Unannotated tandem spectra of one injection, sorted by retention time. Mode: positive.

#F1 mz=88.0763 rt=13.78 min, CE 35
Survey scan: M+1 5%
59.063	1
70.066	5
72.045	2
88.076	100

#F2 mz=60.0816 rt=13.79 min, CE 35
58.066	33
60.082	100

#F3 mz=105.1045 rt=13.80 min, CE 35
58.066	8
60.082	100
61.085	9

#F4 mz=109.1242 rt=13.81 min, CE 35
61.076	1
63.092	19
109.124	100

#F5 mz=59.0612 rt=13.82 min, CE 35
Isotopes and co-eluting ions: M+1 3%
58.066	11
59.061	100
59.087	1

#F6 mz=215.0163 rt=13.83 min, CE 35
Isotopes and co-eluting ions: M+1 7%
70.066	14
72.081	17
84.081	27
90.092	28
94.927	9
119.042	10
125.007	31
147.000	9
215.017	100

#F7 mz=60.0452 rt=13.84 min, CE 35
58.066	46
60.045	100

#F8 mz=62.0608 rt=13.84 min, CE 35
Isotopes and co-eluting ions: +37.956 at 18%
50.268	19
50.387	22
50.900	20
52.808	22
52.810	20
53.690	19
53.895	24
54.382	17
54.754	19
54.785	21
56.440	20
56.859	22
62.061	100

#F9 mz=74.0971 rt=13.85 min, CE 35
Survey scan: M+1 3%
56.050	2
60.999	1
61.039	1
61.056	1
66.130	1
69.039	1
74.097	100

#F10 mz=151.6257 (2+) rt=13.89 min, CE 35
58.066	25
59.074	33
60.082	4
72.082	1
74.061	3
84.081	4
114.128	10
128.623	15
129.125	2
140.107	2
151.626	100
185.165	1
199.145	1
199.181	2

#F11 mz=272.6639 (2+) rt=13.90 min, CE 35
52.862	13
52.877	17
54.032	10
56.882	11
56.945	11
57.009	10
59.153	12
59.171	11
69.488	10
75.160	12
80.286	11
84.081	48
115.087	13
116.071	14
129.102	81
134.668	10
136.876	11
165.102	15
175.119	42
177.103	37
183.113	19
188.318	12
211.511	11
212.096	20
213.150	16
237.124	34
247.540	12
255.134	100
329.193	58
413.716	11
462.727	12

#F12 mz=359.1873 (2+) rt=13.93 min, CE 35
49.999	14
56.131	14
56.657	16
61.264	16
63.662	18
63.704	15
64.111	14
64.165	17
66.298	20
66.459	15
69.124	15
69.163	19
70.066	58
75.217	16
84.081	26
85.601	16
97.969	15
105.905	14
106.087	24
114.617	15
115.087	21
136.076	46
139.087	79
167.082	98
174.973	18
175.119	47
193.098	25
209.093	100
255.145	47
272.172	45
304.865	24
350.674	29
359.187	44
417.125	16
492.257	49
493.259	16

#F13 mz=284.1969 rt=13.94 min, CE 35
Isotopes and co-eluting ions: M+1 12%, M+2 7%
56.896	33
58.913	32
84.082	47
116.051	31
193.134	75
221.130	34
239.139	100
248.992	36
270.886	33
275.707	36
276.134	38

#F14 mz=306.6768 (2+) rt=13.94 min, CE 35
57.177	9
61.671	8
61.790	7
61.792	10
64.327	9
70.066	100
72.932	9
74.976	7
79.252	9
84.045	9
84.081	74
93.193	7
112.087	15
115.087	14
118.720	8
129.102	19
130.087	23
131.177	9
135.755	7
140.071	13
147.113	8
172.775	9
174.142	9
198.843	8
204.667	16
244.165	9
285.892	9
304.863	19
306.677	54
341.194	16
369.188	44
369.874	8
466.243	10
469.631	10
484.251	13
591.256	9

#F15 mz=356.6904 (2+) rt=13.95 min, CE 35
60.045	10
70.066	20
72.082	4
84.045	10
84.081	47
112.087	5
116.071	5
127.087	13
129.103	96
130.106	6
141.066	5
142.087	5
155.082	7
158.093	6
169.061	7
175.119	38
198.124	5
215.114	7
216.134	16
220.635	6
229.155	4
255.146	12
272.172	21
272.664	6
304.877	4
312.167	9
329.194	100
330.197	16
338.342	4
339.346	5
347.686	6
348.177	6
356.691	76
423.199	5
441.209	4
457.289	7

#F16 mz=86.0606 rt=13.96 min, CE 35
68.025	12
69.034	34
86.061	100

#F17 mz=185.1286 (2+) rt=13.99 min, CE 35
58.066	28
60.547	5
66.405	6
66.513	5
67.055	11
72.171	5
75.343	5
75.370	5
82.144	5
84.081	100
85.066	17
85.085	6
92.735	5
95.050	5
98.079	14
128.107	5
132.289	5
153.613	43
154.114	8
169.097	5
176.124	7
185.129	79
195.150	14
204.021	14
223.145	7
237.124	5
240.171	95
241.155	67
241.175	15
242.159	11
249.734	4
266.186	10
304.864	11
304.882	9
352.224	45
353.228	13

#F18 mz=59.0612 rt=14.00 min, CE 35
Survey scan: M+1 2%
58.066	3
59.061	100

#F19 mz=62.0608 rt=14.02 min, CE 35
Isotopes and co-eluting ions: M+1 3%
53.821	3
54.052	3
55.068	3
55.957	3
55.995	3
58.136	3
58.170	3
60.415	3
60.420	3
60.439	3
62.061	100

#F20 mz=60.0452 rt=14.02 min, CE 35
58.066	15
60.045	100

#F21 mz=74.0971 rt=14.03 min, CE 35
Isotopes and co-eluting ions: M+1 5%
52.242	1
52.942	1
56.050	3
56.688	1
59.228	1
59.326	1
61.631	1
63.837	1
69.366	1
69.573	1
74.097	100

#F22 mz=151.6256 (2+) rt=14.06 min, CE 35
58.066	25
59.074	32
60.077	1
60.082	4
74.061	3
84.082	4
114.128	9
128.623	13
129.125	2
130.087	1
140.107	1
151.626	100
185.165	1
199.144	1
199.181	2
245.187	1

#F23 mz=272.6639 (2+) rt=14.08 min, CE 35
51.864	12
56.593	11
56.979	11
57.003	11
70.066	33
84.081	69
90.764	11
95.423	13
104.108	13
108.003	12
129.103	100
155.484	13
158.093	17
166.684	11
169.096	11
175.119	65
177.102	14
183.113	79
209.301	12
212.095	81
237.124	16
255.134	55
255.147	18
277.746	11
327.684	12
329.194	67
346.785	12
349.400	11
349.424	12
394.819	12
474.017	11
534.433	12

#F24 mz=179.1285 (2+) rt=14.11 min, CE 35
51.364	4
57.310	3
60.082	4
61.782	3
61.896	3
67.053	5
67.055	15
67.084	4
70.066	11
84.081	100
85.065	21
85.085	6
92.079	16
113.060	4
124.076	7
130.608	4
141.103	4
142.087	14
147.613	49
148.115	9
152.071	40
153.074	4
158.652	4
169.097	15
179.129	41
183.149	13
210.161	4
228.171	80
229.155	61
229.175	8
230.159	9
254.186	11
281.149	6
304.870	6
340.223	27
341.227	7

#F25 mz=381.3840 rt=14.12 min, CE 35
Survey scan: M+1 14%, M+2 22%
51.052	29
52.957	31
52.982	29
52.991	34
70.066	75
72.082	83
75.092	37
79.890	27
84.081	32
93.861	28
119.866	26
127.087	78
129.103	84
138.026	26
169.097	100
177.892	29
240.171	68
243.196	29
251.860	25
255.982	27
293.063	55
310.090	45
329.880	30
332.750	31
364.138	67

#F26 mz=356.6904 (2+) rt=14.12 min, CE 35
60.045	13
70.066	30
72.082	23
84.045	11
84.081	62
116.071	5
124.076	10
127.087	13
129.103	100
130.106	7
141.066	6
142.087	24
152.071	7
152.082	5
155.081	9
158.093	7
169.061	8
170.081	6
173.128	4
175.119	39
204.272	4
215.114	7
216.135	14
220.635	7
229.156	30
242.150	10
255.146	11
272.172	20
298.177	8
312.167	10
329.193	95
330.196	15
347.686	5
356.691	78
423.199	5
457.287	7

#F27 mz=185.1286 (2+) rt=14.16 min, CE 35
53.805	4
58.066	18
63.947	4
67.055	9
69.577	4
70.066	4
75.571	4
78.782	4
80.733	4
84.081	100
85.065	19
85.085	7
95.049	4
98.079	18
98.581	5
112.468	5
126.092	6
128.108	4
153.613	47
154.115	6
169.097	31
172.994	5
185.129	80
195.150	15
203.828	11
223.144	5
240.171	98
241.155	68
241.174	13
242.158	13
243.696	5
266.187	6
304.877	17
352.223	43
353.226	9
364.324	5

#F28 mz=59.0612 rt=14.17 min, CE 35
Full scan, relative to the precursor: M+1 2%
58.066	1
59.035	1
59.061	100

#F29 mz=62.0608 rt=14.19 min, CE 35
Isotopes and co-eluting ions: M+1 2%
58.799	2
58.866	2
58.933	2
62.061	100

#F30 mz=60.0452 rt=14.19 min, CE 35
59.061	100
60.045	9
60.056	5
60.058	1
60.065	4
60.082	3

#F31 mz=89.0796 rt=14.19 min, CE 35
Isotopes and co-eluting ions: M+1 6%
70.066	40
72.045	73
72.081	36
73.016	5
89.080	100

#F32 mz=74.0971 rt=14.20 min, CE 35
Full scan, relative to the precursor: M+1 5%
52.933	1
56.050	3
57.034	1
61.209	1
63.474	1
66.572	1
74.097	100

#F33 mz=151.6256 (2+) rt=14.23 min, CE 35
58.066	24
59.074	32
60.082	4
72.082	1
74.061	3
84.082	3
114.128	7
128.623	14
129.125	2
140.107	2
151.626	100
199.144	1
199.181	3
245.187	1

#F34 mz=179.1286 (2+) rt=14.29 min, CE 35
60.082	7
67.055	20
69.279	5
70.066	15
77.659	4
84.081	100
85.066	23
85.085	9
88.022	5
89.060	6
92.079	22
95.050	6
107.071	6
124.076	10
142.087	11
147.607	6
147.613	49
148.115	8
152.071	40
169.097	17
170.123	7
179.129	61
183.150	15
204.018	12
210.160	5
228.171	98
229.155	73
230.158	9
235.144	6
253.155	5
254.187	5
281.151	5
304.860	6
304.880	8
340.223	27
341.226	7

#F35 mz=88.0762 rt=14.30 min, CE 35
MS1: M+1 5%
70.066	3
72.045	1
74.072	1
88.076	100

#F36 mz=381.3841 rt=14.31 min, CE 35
58.963	37
70.066	56
72.082	95
84.082	33
84.979	30
90.074	42
111.853	36
127.020	35
127.087	76
129.103	63
169.098	100
209.772	34
310.089	48
361.722	33
362.841	45
364.135	67

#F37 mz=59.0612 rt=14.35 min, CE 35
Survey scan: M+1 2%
58.066	1
59.061	100

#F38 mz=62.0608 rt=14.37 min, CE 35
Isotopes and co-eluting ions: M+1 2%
50.405	4
53.123	4
54.957	4
57.398	3
62.061	100

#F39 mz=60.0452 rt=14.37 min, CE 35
59.035	1
59.061	100
59.086	1
60.045	9
60.056	5
60.058	2
60.065	3
60.082	2

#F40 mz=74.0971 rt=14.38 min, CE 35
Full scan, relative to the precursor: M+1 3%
51.443	1
56.050	3
57.420	1
57.944	1
58.190	1
59.941	1
61.292	1
61.318	1
61.328	1
61.381	1
63.797	1
66.361	1
66.409	2
66.411	1
66.426	1
66.847	1
68.894	1
74.097	100

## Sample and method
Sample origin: Bacteroides fragilis
Mass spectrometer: Thermo Q-Exactive HF
Time: 24 h
Treatment: 13C-labelled inulin tracer
Material: microbial cells
Strain: ATCC 25285
Method: HILIC-HRMS
Title: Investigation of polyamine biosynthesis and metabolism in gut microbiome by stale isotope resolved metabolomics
